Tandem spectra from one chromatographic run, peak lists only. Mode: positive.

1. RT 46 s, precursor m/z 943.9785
#peak_mz,RelativeIntensity
399.811,667
564.465,200
780.119,1000
804.254,1000
837.142,567
840.638,567
923.526,600

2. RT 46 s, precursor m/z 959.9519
#peak_mz,RelativeIntensity
350.052,37
753.156,37
825.961,110
868.734,129
957.913,104
957.987,135
959.963,1000

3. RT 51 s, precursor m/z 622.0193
#peak_mz,RelativeIntensity
227.984,703
241.075,486
248.924,946
252.927,568
269.940,459
284.841,432
287.951,730
289.942,649
290.923,676
309.954,784
310.933,649
311.956,649
329.028,622
337.114,703
349.981,649
353.945,784
373.950,459
413.971,568
415.975,514
419.039,676
448.829,676
455.990,865
475.985,459
477.981,649
540.010,1000
540.055,892
546.033,595
586.208,973

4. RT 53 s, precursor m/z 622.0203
#peak_mz,RelativeIntensity
165.027,605
191.960,369
245.937,448
252.931,684
255.913,842
269.936,448
270.925,605
274.933,816
287.951,421
291.943,605
311.253,474
313.932,605
331.960,948
334.935,421
336.289,658
338.831,553
351.955,579
354.017,605
393.965,579
394.972,342
475.994,553
477.990,474
499.251,1000
558.016,421
564.848,369
570.656,632
571.932,711
578.854,474

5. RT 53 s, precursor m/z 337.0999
#peak_mz,RelativeIntensity
129.048,106
150.061,150
191.059,75
221.855,123
263.009,66
292.995,88
295.198,84
298.041,145
335.085,66
335.117,66
337.104,1000

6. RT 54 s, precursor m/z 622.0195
#peak_mz,RelativeIntensity
164.955,766
226.972,617
227.939,362
244.987,638
261.922,532
267.899,383
270.002,362
291.926,553
310.996,340
329.964,1000
350.887,681
372.969,745
373.962,383
386.418,766
413.972,490
415.967,532
421.820,575
477.994,298
487.960,277
500.850,404
513.046,255
516.389,596
539.912,255
539.997,894
544.898,532
558.030,532
577.815,468
597.433,617

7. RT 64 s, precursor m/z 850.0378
#peak_mz,RelativeIntensity
299.928,234
391.914,180
429.949,171
436.910,207
521.938,180
523.960,126
543.965,315
564.980,135
587.013,117
620.797,135
655.971,180
675.961,189
675.996,153
676.827,189
684.767,315
691.631,225
733.814,126
807.883,324
807.929,261
808.004,1000
808.115,207
809.016,162
809.577,153
810.030,153
850.041,387

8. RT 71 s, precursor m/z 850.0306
#peak_mz,RelativeIntensity
121.079,161
166.024,98
233.082,112
288.006,94
301.936,62
319.942,80
348.177,67
349.174,94
352.079,67
453.754,71
471.966,134
523.925,103
543.946,179
543.980,107
563.959,85
583.993,152
584.970,143
632.734,67
635.975,103
655.982,89
675.981,161
676.036,103
752.332,103
757.974,67
807.692,76
808.004,1000
808.836,67
809.001,170

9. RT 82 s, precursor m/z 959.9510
#peak_mz,RelativeIntensity
319.935,349
385.914,128
565.966,183
574.875,174
659.961,165
666.146,156
676.574,119
711.959,128
712.974,193
765.030,55
785.050,183
793.240,101
957.953,147
959.961,1000

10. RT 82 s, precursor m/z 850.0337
#peak_mz,RelativeIntensity
129.055,107
301.828,102
317.946,107
319.935,144
358.841,86
391.958,144
392.937,75
408.000,102
432.000,123
440.974,102
470.942,91
487.991,96
533.748,123
563.978,182
564.977,166
584.002,139
588.738,107
635.964,91
656.002,91
675.968,139
736.769,123
776.819,144
787.513,102
799.422,107
807.998,1000
808.966,128
809.003,107
809.036,107

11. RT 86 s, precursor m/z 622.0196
#peak_mz,RelativeIntensity
167.933,565
204.970,413
214.989,717
225.995,695
226.909,652
243.941,391
245.933,826
247.942,1000
288.936,456
290.913,434
309.958,934
318.991,543
325.893,500
331.946,978
354.935,413
376.806,456
391.962,456
393.975,674
410.784,761
414.956,413
416.963,543
443.902,587
457.967,500
458.833,456
476.007,521
478.001,348
540.007,369
606.129,348

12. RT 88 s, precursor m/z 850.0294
#peak_mz,RelativeIntensity
221.962,202
229.922,202
236.961,248
307.156,257
321.929,156
327.981,229
348.973,248
368.942,183
431.951,239
451.923,202
520.948,229
523.952,202
543.974,257
544.957,211
552.001,202
563.969,211
570.628,339
655.921,156
675.953,165
675.999,257
677.994,229
798.752,174
807.999,1000
808.105,156
808.151,239
809.020,358
821.407,165
850.042,440

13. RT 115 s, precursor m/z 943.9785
#peak_mz,RelativeIntensity
211.016,53
229.924,46
333.079,71
424.462,114
451.491,75
527.865,100
653.942,53
677.983,96
690.726,64
692.936,78
717.671,100
734.629,60
762.074,50
768.774,68
800.789,64
922.056,100
932.717,103
943.992,1000

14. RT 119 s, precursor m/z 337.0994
#peak_mz,RelativeIntensity
209.019,1000
246.930,887
319.151,409
320.790,295
322.229,455
332.875,227
333.071,341

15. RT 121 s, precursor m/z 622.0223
#peak_mz,RelativeIntensity
168.977,219
242.047,232
246.914,155
247.926,194
259.994,135
292.899,161
309.950,174
311.998,161
334.964,142
351.966,161
373.958,194
388.814,239
393.813,284
398.844,174
446.852,168
457.984,174
475.989,142
476.989,155
521.402,168
539.999,142
540.078,168
542.692,181
553.635,142
557.982,194
591.383,142
602.985,155
618.458,161
622.029,1000

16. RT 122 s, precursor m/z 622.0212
#peak_mz,RelativeIntensity
183.955,107
226.945,111
227.894,102
229.921,82
230.928,119
243.935,217
248.912,102
269.934,94
287.955,119
290.913,119
306.939,119
308.959,107
331.953,94
413.979,94
434.952,111
442.858,107
455.983,107
468.981,131
475.994,82
477.973,90
481.742,90
493.771,82
521.206,119
540.940,98
551.234,82
552.825,102
568.043,139
622.030,1000

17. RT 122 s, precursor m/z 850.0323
#peak_mz,RelativeIntensity
210.926,168
225.935,283
233.097,248
235.976,203
236.959,265
241.069,239
247.926,230
248.910,221
299.945,186
307.934,177
328.970,203
337.096,203
412.942,159
449.958,221
522.812,177
551.926,186
615.762,381
627.854,186
655.963,186
675.987,177
693.067,186
706.649,203
741.723,212
763.901,292
777.690,230
808.003,1000
808.937,159
812.413,203

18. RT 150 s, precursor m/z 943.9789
#peak_mz,RelativeIntensity
262.283,171
297.131,571
326.806,686
339.158,515
352.894,372
386.469,914
410.716,629
452.897,629
472.936,629
568.038,486
639.041,343
644.965,543
664.810,372
667.169,171
685.346,486
691.883,343
705.575,800
731.136,944
792.696,1000
809.764,343
827.777,429
860.536,743
928.399,771
941.992,543

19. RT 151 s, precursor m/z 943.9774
#peak_mz,RelativeIntensity
283.166,547
316.386,1000
433.495,500
438.406,214
510.901,619
561.545,357
620.734,595
677.989,691
693.818,452
739.761,619
767.980,310
862.629,571
869.891,476
880.750,643
902.042,762
911.805,310

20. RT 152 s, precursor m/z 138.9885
#peak_mz,RelativeIntensity
84.959,522
102.970,743
107.050,345
120.981,531
138.992,1000

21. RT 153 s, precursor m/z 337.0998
#peak_mz,RelativeIntensity
162.164,628
193.085,885
241.141,828
250.955,685
276.163,486
276.921,1000
290.893,828
292.341,286
295.205,314
316.900,885
321.018,714
321.933,314
335.238,885

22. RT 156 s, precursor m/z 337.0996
#peak_mz,RelativeIntensity
83.021,33
163.075,73
181.948,48
184.950,25
216.158,63
242.903,106
274.906,63
277.288,68
300.846,46
313.195,58
319.133,33
319.281,58
320.996,86
334.869,76
335.186,43
335.212,38
335.246,63
335.292,76
337.102,1000

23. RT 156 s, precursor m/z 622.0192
#peak_mz,RelativeIntensity
208.964,373
227.893,390
227.914,322
240.874,322
242.925,322
244.940,373
245.936,407
246.920,407
267.944,508
290.950,407
308.931,390
310.926,373
329.958,526
337.107,424
352.938,526
375.465,322
391.969,1000
413.971,373
415.975,356
422.830,390
428.439,356
430.837,390
436.036,407
477.994,508
494.979,407
558.311,763
559.022,542
580.776,373

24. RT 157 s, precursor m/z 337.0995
#peak_mz,RelativeIntensity
207.223,781
215.123,593
215.889,875
273.225,1000
283.243,750
291.123,688
294.825,718
330.199,656
335.216,344

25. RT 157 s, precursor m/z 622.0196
#peak_mz,RelativeIntensity
184.969,137
204.973,164
227.026,130
245.937,178
246.924,144
247.932,315
269.936,164
292.004,205
333.936,164
350.839,144
351.936,199
352.938,288
354.838,219
393.971,130
414.988,171
433.806,185
455.945,171
477.985,164
478.839,158
494.014,144
497.419,178
535.313,151
540.013,192
545.972,164
560.026,158
593.564,151
596.800,178
622.029,1000

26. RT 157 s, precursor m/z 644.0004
#peak_mz,RelativeIntensity
273.096,142
328.804,133
361.959,106
441.823,257
475.811,203
512.540,53
519.734,177
582.760,212
608.759,150
622.014,133
644.007,1000

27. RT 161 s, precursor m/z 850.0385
#peak_mz,RelativeIntensity
120.003,160
177.981,132
289.965,174
299.894,132
318.998,146
327.736,97
432.923,118
456.757,174
523.969,104
563.982,201
565.340,139
567.037,76
633.981,83
648.941,125
653.667,139
655.981,160
656.884,104
675.991,174
691.218,104
722.802,174
790.000,97
807.861,139
808.008,1000
808.104,139
809.001,215
810.013,139
812.617,104
850.045,451

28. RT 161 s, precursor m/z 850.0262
#peak_mz,RelativeIntensity
210.071,223
225.935,241
226.990,179
234.961,277
282.958,250
300.933,205
319.934,232
328.955,196
341.929,241
429.953,205
431.941,277
451.956,179
452.935,214
480.999,196
598.879,241
609.693,455
675.967,205
688.712,250
693.978,179
695.985,196
710.540,188
725.701,196
744.426,179
790.006,188
808.003,1000
808.297,170
808.987,179
809.018,268

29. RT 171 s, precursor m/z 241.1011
#peak_mz,RelativeIntensity
83.075,85
95.085,103
126.998,62
127.112,83
133.084,75
181.076,67
183.060,62
223.043,103
241.105,1000

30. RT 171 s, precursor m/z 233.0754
#peak_mz,RelativeIntensity
203.113,291
205.002,194
215.024,246
215.068,179
233.077,1000

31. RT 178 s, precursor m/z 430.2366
#peak_mz,RelativeIntensity
99.044,209
159.027,209
159.062,191
159.097,364
216.125,827
217.117,136
233.088,300
236.916,164
275.094,173
301.873,155
314.892,327
330.304,273
331.068,118
340.884,245
351.119,209
352.426,291
355.881,264
356.847,282
368.896,146
384.881,200
385.823,245
390.851,245
405.065,255
428.212,127
430.239,1000

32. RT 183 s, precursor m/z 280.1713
#peak_mz,RelativeIntensity
113.060,1000
114.064,154
135.118,141
149.023,195
219.114,148
249.006,168
260.962,141
263.153,705
265.147,154
266.239,174
272.945,181

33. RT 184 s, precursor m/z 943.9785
#peak_mz,RelativeIntensity
177.045,172
181.085,771
251.126,486
299.932,457
319.226,429
357.872,686
366.814,400
526.764,857
755.673,1000
769.957,486
820.636,657
848.974,486
930.148,371
933.059,600

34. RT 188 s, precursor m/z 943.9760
#peak_mz,RelativeIntensity
129.050,647
175.023,530
361.853,176
366.166,736
475.724,412
551.350,736
560.837,971
595.769,530
627.878,441
745.306,1000
763.840,471
790.011,530
792.347,883
803.621,441
807.538,324
828.636,765
847.499,794
908.692,412
921.941,412
942.217,736

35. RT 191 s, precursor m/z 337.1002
#peak_mz,RelativeIntensity
198.931,128
213.046,144
252.851,118
292.910,91
294.904,80
313.918,171
320.975,139
335.143,96
337.101,1000

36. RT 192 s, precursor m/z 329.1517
#peak_mz,RelativeIntensity
149.062,600
212.912,567
225.857,1000
286.851,433
287.057,834
294.015,733
312.906,634
312.938,534
327.181,901
327.271,400

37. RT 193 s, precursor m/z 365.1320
#peak_mz,RelativeIntensity
99.042,324
145.044,254
155.980,254
165.086,237
201.088,175
216.897,167
221.864,184
238.873,219
288.966,158
303.269,263
305.267,193
317.179,184
319.966,333
320.144,263
320.907,272
345.684,237
365.132,1000

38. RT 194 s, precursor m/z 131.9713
#peak_mz,RelativeIntensity
84.961,150
113.964,117
127.112,208
131.974,1000

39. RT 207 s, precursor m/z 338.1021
#peak_mz,RelativeIntensity
146.913,1000
182.153,546
200.877,523
220.987,727
239.233,432
266.847,409
279.175,136
301.856,614
302.888,455
310.901,659
311.056,614
312.878,523
320.986,546
327.920,568
336.329,500

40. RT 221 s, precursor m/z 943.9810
#peak_mz,RelativeIntensity
201.128,121
209.073,105
342.887,73
352.254,93
456.868,113
581.813,49
594.811,101
604.976,121
616.354,73
660.206,101
694.504,105
722.887,73
741.266,97
768.784,57
778.683,53
781.726,81
803.022,97
809.610,49
856.608,57
867.073,81
870.806,53
881.215,101
882.948,101
886.597,105
892.751,49
943.993,1000

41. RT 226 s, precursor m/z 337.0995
#peak_mz,RelativeIntensity
117.069,734
230.931,1000
265.914,834
316.896,600
319.281,767
334.826,634

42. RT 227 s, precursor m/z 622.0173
#peak_mz,RelativeIntensity
224.975,568
228.941,541
251.855,730
265.070,676
267.941,595
269.926,649
274.896,757
288.932,595
291.932,595
308.941,892
309.947,703
311.947,1000
312.934,730
328.833,595
331.957,676
365.149,568
391.966,541
408.362,757
410.828,541
413.963,703
415.979,541
425.957,973
473.806,622
476.015,622
494.302,595
531.771,622
535.880,757
558.011,703

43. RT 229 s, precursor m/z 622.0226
#peak_mz,RelativeIntensity
188.163,142
224.975,276
227.924,150
229.921,142
247.940,276
247.964,142
267.944,181
274.929,205
288.932,252
331.946,205
335.828,205
371.977,197
393.963,157
395.918,205
396.850,189
413.971,213
415.829,165
462.782,244
476.011,181
479.995,197
487.889,157
511.851,150
519.984,157
538.802,244
540.277,150
549.295,150
598.826,205
622.029,1000

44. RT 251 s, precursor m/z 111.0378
#peak_mz,RelativeIntensity
79.022,1000
87.005,667
88.004,833
88.024,604
91.029,833
91.864,479
97.027,604
99.012,750
100.101,208

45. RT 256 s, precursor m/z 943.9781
#peak_mz,RelativeIntensity
297.069,250
304.185,667
367.249,667
385.698,389
424.770,611
451.512,472
507.490,917
515.267,389
530.637,389
636.717,694
651.729,972
705.369,472
713.405,500
737.406,778
740.172,278
810.677,694
822.685,389
838.901,583
843.874,556
845.420,361
853.819,472
857.775,528
864.203,472
911.684,1000
912.376,444
912.857,194
929.734,472
930.353,528

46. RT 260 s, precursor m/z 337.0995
#peak_mz,RelativeIntensity
88.117,96
111.007,96
157.121,78
159.985,110
163.073,67
179.085,71
199.094,39
207.757,74
221.034,74
223.106,113
224.939,78
279.074,131
294.285,60
313.093,96
313.216,89
314.122,103
318.859,53
319.037,82
319.215,71
326.007,25
327.105,71
334.997,85
335.197,74
337.103,1000

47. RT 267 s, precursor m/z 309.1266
#peak_mz,RelativeIntensity
80.945,564
113.060,1000
125.129,795
149.060,513
175.131,667
194.812,461
241.923,744
251.138,872
256.892,667
263.138,539
264.163,590

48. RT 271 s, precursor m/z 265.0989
#peak_mz,RelativeIntensity
199.966,562
228.893,844
232.936,1000
242.925,812
245.982,500
249.002,938
249.147,969

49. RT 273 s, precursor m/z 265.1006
#peak_mz,RelativeIntensity
85.027,828
115.078,724
123.118,1000
219.926,621
247.033,689
249.072,621

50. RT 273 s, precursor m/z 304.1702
#peak_mz,RelativeIntensity
113.060,1000
113.089,97
114.065,287
191.081,122
237.990,76
263.006,101
285.268,110
286.072,89
287.156,152
289.271,89
302.195,97
304.172,198

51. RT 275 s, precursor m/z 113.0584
#peak_mz,RelativeIntensity
112.977,139
113.060,1000

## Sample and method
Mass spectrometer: maXis
This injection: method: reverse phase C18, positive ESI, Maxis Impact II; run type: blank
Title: Lululemon clothes study
